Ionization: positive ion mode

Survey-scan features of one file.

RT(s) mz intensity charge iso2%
201 907.285 8.5e2 1 36
201 415.170 6.4e2 - -
201 253.115 4.6e2 - -
201 416.165 4.2e2 - -
201 381.143 3.9e2 1 -
201 548.045 3.8e2 - -
201 254.110 3.3e2 - -
201 184.117 2.6e2 - -
201 987.241 2.4e2 - -
201 1040.159 2.0e2 1 59
201 185.126 1.4e2 - -
201 550.042 1.2e2 - -
201 862.235 7.3e2 - -
201 864.233 2.5e2 - -
201 494.122 2.3e2 - -
201 422.030 1.6e2 - -
201 203.131 1.6e2 - -
201 817.184 1.2e2 - -
202 207.058 8.0e2 - -
202 369.114 5.5e2 1 -
202 208.065 1.5e2 - -
202 502.993 2.2e2 - -
206 207.065 2.2e2 - -
211 249.091 1.2e2 - -
224 741.234 1.6e3 1 12
224 595.173 4.4e2 1 8
224 433.119 3.1e2 - -
225 364.129 1.7e2 - -
230 664.115 1.9e2 - -
230 225.076 7.8e2 - -
230 440.045 3.4e2 - -
230 441.053 2.7e2 1 -
230 208.074 2.4e2 - -
230 386.123 2.3e2 - -
230 635.167 1.9e2 - -
230 224.071 1.9e2 - -
230 411.092 1.6e2 - -
230 404.158 1.5e2 - -
230 387.127 1.3e2 - -
230 226.084 1.2e2 - -
233 399.124 8.7e2 1 9
233 237.070 6.8e2 1 7
233 160.077 4.2e2 1 -
233 533.007 2.5e2 - -
233 452.037 1.2e2 1 -
235 193.128 3.5e2 1 -
238 225.078 3.2e2 1 -
238 440.045 2.4e2 - -
238 425.088 1.4e2 - -
238 411.090 1.2e2 - -
239 404.159 3.8e2 - -
239 207.066 4.0e2 1 -
241 207.140 3.3e2 - -
250 1343.377 2.0e2 1 32
256 595.170 1.1e3 1 -
256 433.117 1.8e2 1 -
261 236.183 5.7e2 - -
268 237.072 2.4e2 - -
268 399.125 1.9e2 1 -
268 799.352 1.7e2 1 -
268 160.078 2.8e2 1 -
273 207.140 1.6e2 1 -
276 579.176 6.6e2 1 10
276 433.116 3.8e2 1 6
288 188.112 2.8e2 1 -
293 512.214 1.3e2 - -
294 207.054 1.5e3 - -
294 1075.180 7.2e2 1 28
294 735.092 6.1e2 1 28
294 208.074 4.5e2 1 -
294 341.088 3.6e2 1 -
294 1415.271 3.2e2 1 35
294 1045.218 3.2e2 1 -
294 1074.175 3.2e2 - -
294 698.200 2.8e2 1 -
294 325.059 2.0e2 - -
294 207.418 2.0e2 - -
294 323.077 2.0e2 1 -
294 207.481 1.3e2 - -
294 647.130 1.2e3 1 10
294 340.081 6.6e2 - -
294 705.133 2.5e2 - -
294 175.040 2.3e2 - -
294 225.079 1.7e2 - -
294 703.155 1.7e2 1 -
294 350.014 1.5e2 - -
294 395.013 1.4e2 - -
296 436.186 1.6e2 1 -
296 239.094 1.4e2 - -
298 207.059 1.3e3 - -
298 735.093 5.7e2 - -
298 734.087 3.3e2 - -
298 395.007 2.8e2 1 25
299 358.115 5.4e2 1 5
299 698.203 1.6e2 1 -
299 365.050 1.3e2 - -
299 339.076 1.3e2 - -
299 435.027 3.9e2 - -
299 436.032 1.9e2 - -
313 384.151 1.9e2 - -
313 222.101 3.0e2 1 -
313 437.066 2.0e2 1 -
313 518.031 1.2e2 1 51
325 575.180 4.5e2 1 -
342 202.125 6.0e2 - -
354 532.053 1.3e2 1 51
354 236.115 4.5e2 1 13
354 451.082 2.2e2 1 16
355 398.168 2.5e2 1 -
355 532.046 1.3e2 1 52
443 130.969 1.3e2 - -
488 158.963 2.9e2 - -
513 186.960 1.3e2 - -
536 387.182 9.0e2 1 -
536 388.191 2.7e2 - -
536 418.226 2.2e2 1 -
536 404.212 1.3e2 1 -
734 484.389 1.6e2 1 -
734 528.415 1.4e2 - -
738 440.361 1.3e2 1 -
765 149.025 2.0e2 - -
839 658.517 1.3e2 - -
842 614.490 1.4e2 - -
848 570.463 1.3e2 - -
859 614.494 1.2e2 1 -
862 570.466 1.2e2 - -
864 526.436 1.2e2 - -
892 182.969 1.3e2 - -
893 270.282 1.7e2 1 -
894 482.438 1.2e2 - -
898 282.281 4.0e2 - -
901 484.392 1.2e2 - -
903 480.454 1.2e2 - -
904 482.443 1.5e2 - -
906 182.966 1.6e2 - -
907 186.982 1.2e2 - -
907 141.976 2.1e2 - -
910 506.476 1.2e2 - -
913 111.017 9.2e2 - -
913 112.017 5.3e2 - -
913 111.523 1.9e2 - -
913 494.475 1.5e2 - -
913 223.991 1.5e2 - -
914 139.990 3.2e2 - -
914 570.467 1.2e2 - -
915 143.964 1.7e2 - -
915 480.454 1.4e2 - -
916 100.510 2.8e2 - -
916 113.018 1.2e2 - -
917 440.368 1.3e2 - -
917 110.020 1.2e2 - -
918 526.439 1.3e2 1 -
918 508.489 1.4e2 - -
918 570.473 1.3e2 - -
918 141.988 1.2e2 - -
919 184.988 2.7e2 - -
920 480.458 1.2e2 - -
920 182.972 1.9e2 - -
920 526.436 1.2e2 - -
921 482.472 1.4e2 - -
922 534.506 1.3e2 - -
924 614.499 1.3e2 - -
925 570.477 1.2e2 - -
926 496.484 1.5e2 - -
926 186.982 1.4e2 - -
927 140.998 1.4e2 - -
927 494.473 1.4e2 - -
929 510.501 1.6e2 - -
930 506.474 1.4e2 - -
931 466.431 1.2e2 1 -
931 508.491 1.6e2 - -
933 532.488 1.4e2 - -
933 508.495 1.6e2 - -
933 482.467 1.5e2 - -
933 570.472 1.4e2 - -
934 614.506 1.4e2 - -
935 484.391 1.5e2 - -
935 454.385 1.2e2 - -
937 510.503 1.6e2 - -
937 546.505 1.3e2 - -
937 140.996 1.2e2 - -
938 572.479 1.5e2 - -
939 560.527 1.3e2 - -
939 482.444 1.8e2 - -
942 141.962 1.7e2 - -
942 338.346 1.3e2 - -
942 480.450 1.2e2 - -
943 522.506 1.9e2 - -
943 564.549 1.6e2 1 -
945 614.517 1.6e2 - -
945 586.509 1.2e2 - -
945 510.496 1.8e2 1 -
945 182.973 1.6e2 - -
947 524.519 1.9e2 - -
947 496.484 1.7e2 1 -
947 592.582 1.2e2 - -
948 550.536 1.9e2 - -
948 542.447 1.3e2 - -
948 658.522 1.3e2 - -
949 410.354 1.3e2 - -
949 468.422 1.5e2 - -
949 586.519 1.2e2 - -
950 538.535 1.8e2 - -
950 566.567 1.5e2 - -
950 560.519 1.3e2 - -
950 546.504 1.2e2 - -
950 482.439 2.0e2 - -
950 570.477 1.9e2 - -
950 534.505 1.7e2 - -
950 520.491 1.5e2 - -
950 540.552 1.3e2 - -
950 526.538 1.2e2 - -
951 508.490 1.8e2 - -
951 572.475 1.9e2 - -
951 562.538 1.8e2 - -
951 395.225 1.6e2 - -
952 536.520 2.0e2 - -
952 406.935 1.2e2 1 -
952 588.555 1.2e2 - -
952 548.520 1.9e2 - -
952 408.930 1.7e2 1 -
952 600.520 1.3e2 - -
953 614.513 1.9e2 - -
953 494.468 1.2e2 - -
954 468.415 1.6e2 - -
955 454.380 1.5e2 - -
955 549.514 1.2e2 - -
956 524.516 1.8e2 1 -
956 182.973 1.3e2 - -
956 614.506 1.9e2 1 -
956 574.536 1.3e2 - -
957 592.578 1.3e2 - -
957 512.420 1.2e2 - -
958 590.568 1.5e2 - -
958 600.526 1.4e2 - -
959 141.963 1.4e2 - -
959 568.584 1.2e2 1 -
959 540.543 1.2e2 - -
959 576.552 1.8e2 - -
961 564.553 2.0e2 - -
961 396.340 1.3e2 - -
961 445.332 1.2e2 - -
961 508.481 1.3e2 - -
962 284.297 2.2e2 1 -
963 526.437 1.5e2 - -
964 578.566 1.7e2 - -
964 468.396 1.2e2 - -
965 552.552 1.7e2 - -
965 531.421 2.6e2 - -
965 311.318 1.9e2 - -
965 592.582 1.5e2 - -
965 489.385 1.3e2 - -
966 310.310 7.3e2 - -
966 534.500 1.4e2 - -
966 606.596 1.4e2 - -
966 554.564 1.3e2 1 -
966 445.331 1.3e2 - -
966 480.442 1.2e2 - -
967 594.597 1.3e2 - -
968 574.527 1.2e2 - -
968 658.521 1.3e2 - -
969 604.580 1.4e2 1 -
969 496.468 1.3e2 - -
969 566.564 1.7e2 - -
969 540.548 1.2e2 - -
970 528.422 2.0e2 - -
970 556.458 1.4e2 - -
971 454.388 1.6e2 - -
972 468.410 1.5e2 - -
972 618.596 1.3e2 - -
973 542.444 1.3e2 - -
973 526.430 1.4e2 - -
973 445.331 1.2e2 - -
974 336.326 2.3e2 1 -
975 529.431 1.3e2 - -
975 524.510 1.7e2 - -
975 401.293 1.5e2 1 -
976 606.588 1.3e2 - -
977 531.439 1.2e2 - -
977 454.382 1.5e2 - -
978 628.201 2.1e2 1 45
978 572.446 1.6e2 - -
978 424.376 1.4e2 - -
978 548.510 1.4e2 - -
979 512.414 1.2e2 - -
979 396.341 1.5e2 - -
979 438.393 1.3e2 - -
980 697.449 1.5e2 1 -
980 566.566 1.6e2 - -
980 592.581 1.5e2 - -
981 526.439 1.6e2 - -
981 586.496 1.3e2 - -
981 480.443 1.2e2 - -
981 491.407 1.2e2 - -
982 496.479 1.3e2 - -
982 556.459 1.2e2 - -
982 607.301 1.2e2 - -
982 614.496 1.7e2 - -
982 551.509 1.2e2 - -
983 576.546 1.4e2 - -
983 920.702 1.3e2 1 -
983 572.456 1.7e2 - -
983 424.374 1.5e2 - -
984 468.403 1.4e2 - -
985 580.580 1.5e2 1 -
986 876.677 2.0e2 - -
986 498.405 1.5e2 - -
986 881.633 1.4e2 1 -
986 552.550 1.5e2 - -
986 576.553 1.4e2 - -
986 606.597 1.3e2 - -
986 357.266 1.2e2 - -
987 833.648 1.2e2 - -
987 587.490 1.2e2 - -
987 832.646 2.5e2 1 -
987 837.603 1.8e2 1 26
987 542.445 1.2e2 - -
988 600.508 1.5e2 - -
988 512.423 1.2e2 - -
989 445.328 1.3e2 - -
989 391.292 1.2e2 - -
989 788.617 3.3e2 1 27
989 793.575 1.6e2 1 -
989 542.437 1.2e2 - -
990 749.552 1.4e2 - -
990 529.428 1.2e2 - -
990 536.520 1.2e2 - -
991 744.592 3.9e2 1 29
992 468.405 1.4e2 - -
993 101.071 4.1e2 - -
993 658.533 1.7e2 - -
993 700.567 4.6e2 1 34
993 604.580 1.2e2 - -
994 538.531 1.2e2 1 -
995 656.540 4.4e2 1 -
995 576.542 1.3e2 - -
995 670.562 1.2e2 - -
995 556.461 1.2e2 - -
995 735.471 1.2e2 1 -
995 536.512 1.3e2 - -
995 670.573 1.2e2 - -
996 612.513 4.4e2 1 48
996 617.481 1.3e2 1 -
996 454.380 1.6e2 - -
996 396.343 1.5e2 - -
997 566.561 1.4e2 - -
997 571.472 1.3e2 - -
998 573.456 1.8e2 - -
998 568.486 3.8e2 1 -
999 552.553 1.4e2 - -
999 524.471 3.2e2 - -
1000 529.421 2.1e2 - -
1000 482.424 1.6e2 - -
1000 600.503 1.3e2 - -
1000 480.433 1.9e2 - -
1000 494.455 1.4e2 - -
1000 536.519 1.2e2 - -
1001 379.308 1.2e2 - -
1001 485.386 2.3e2 - -
1002 436.382 1.5e2 - -
1002 396.339 1.4e2 - -
1002 604.571 1.2e2 - -
1002 392.290 6.7e2 - -
1002 413.269 6.4e2 1 -
1002 149.024 4.9e2 1 -
1002 803.556 3.9e2 1 20
1002 279.161 2.7e2 - -
1002 167.036 1.7e2 - -
1002 531.436 1.5e2 - -
1003 438.393 1.3e2 - -
1003 552.543 1.2e2 - -
1003 393.302 3.0e2 - -
1003 586.491 1.2e2 - -
1004 371.313 3.3e2 - -
1004 590.567 1.3e2 - -
1004 656.551 1.3e2 - -
1004 468.401 1.2e2 - -
1005 700.585 1.3e2 - -
1005 564.541 1.3e2 - -
1006 571.479 1.3e2 - -
1007 624.212 2.4e2 1 -
1007 610.190 1.5e3 1 44
1008 624.205 2.2e2 - -
1008 614.189 1.3e2 1 -
1008 542.434 1.3e2 - -
1008 604.579 1.2e2 - -
1008 538.521 1.5e2 - -
1008 371.304 1.2e2 - -
1008 626.207 1.2e2 1 -
1009 586.495 1.3e2 - -
1009 580.584 1.3e2 - -
1010 594.591 1.3e2 - -
1010 556.453 1.2e2 - -
1010 562.535 1.2e2 - -
1011 592.573 1.4e2 1 -
1011 578.564 1.4e2 - -
1011 529.430 1.4e2 - -
1012 512.420 1.3e2 - -
1012 614.503 1.8e2 - -
1012 496.456 1.3e2 - -
